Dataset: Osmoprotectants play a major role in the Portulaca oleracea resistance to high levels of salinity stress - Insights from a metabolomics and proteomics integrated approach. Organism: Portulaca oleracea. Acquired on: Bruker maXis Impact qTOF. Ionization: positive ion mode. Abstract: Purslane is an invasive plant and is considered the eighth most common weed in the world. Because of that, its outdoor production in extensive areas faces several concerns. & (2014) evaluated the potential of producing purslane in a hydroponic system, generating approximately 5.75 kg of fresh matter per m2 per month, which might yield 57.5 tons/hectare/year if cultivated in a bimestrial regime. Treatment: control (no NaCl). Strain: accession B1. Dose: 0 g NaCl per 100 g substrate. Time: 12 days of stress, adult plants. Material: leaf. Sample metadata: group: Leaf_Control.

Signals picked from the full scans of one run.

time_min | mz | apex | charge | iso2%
13.10 | 383.368 | 1.9e3 | - | -
13.14 | 981.813 | 1.9e3 | - | -
13.20 | 701.566 | 2.6e3 | - | -
13.27 | 471.797 | 5.4e3 | - | -
13.27 | 489.808 | 5.1e3 | - | -
13.27 | 531.854 | 3.2e3 | - | -
13.27 | 513.845 | 2.2e3 | - | -
13.31 | 992.846 | 2.7e3 | - | -
13.39 | 993.849 | 2.0e3 | - | -
13.59 | 699.601 | 2.0e3 | - | -
13.63 | 489.808 | 2.0e3 | - | -
13.64 | 892.741 | 1.3e4 | 1 | 26
13.64 | 913.671 | 7.4e3 | 1 | 35
13.64 | 897.697 | 3.4e3 | 1 | 40
13.66 | 698.589 | 2.2e3 | - | -
13.67 | 574.506 | 2.3e3 | - | -
13.69 | 573.503 | 4.8e3 | - | -
13.69 | 557.529 | 4.4e3 | 1 | -
13.73 | 719.519 | 1.7e3 | - | -
13.83 | 300.291 | 1.7e3 | - | -
14.03 | 812.657 | 2.3e3 | - | -
14.30 | 489.807 | 3.6e3 | - | -
14.30 | 471.797 | 3.4e3 | - | -
14.30 | 531.855 | 1.9e3 | - | -
14.44 | 1008.842 | 3.2e3 | 1 | 31
14.47 | 536.440 | 1.7e4 | 1 | -
14.52 | 868.742 | 1.8e4 | 1 | 23
14.52 | 889.671 | 9.0e3 | 1 | 33
14.52 | 873.697 | 4.7e3 | 1 | 31
14.59 | 899.713 | 4.9e3 | - | -
14.60 | 397.385 | 1.0e4 | - | -
14.60 | 538.447 | 2.2e3 | - | -
14.61 | 894.758 | 1.7e4 | 1 | 24
14.61 | 916.691 | 6.0e3 | 1 | 21
14.61 | 700.611 | 3.7e3 | - | -
14.62 | 716.585 | 6.0e3 | - | -
14.63 | 696.659 | 1.7e3 | - | -
14.63 | 915.687 | 8.6e3 | - | -
14.65 | 398.388 | 3.5e3 | - | -
14.67 | 695.656 | 5.6e3 | - | -
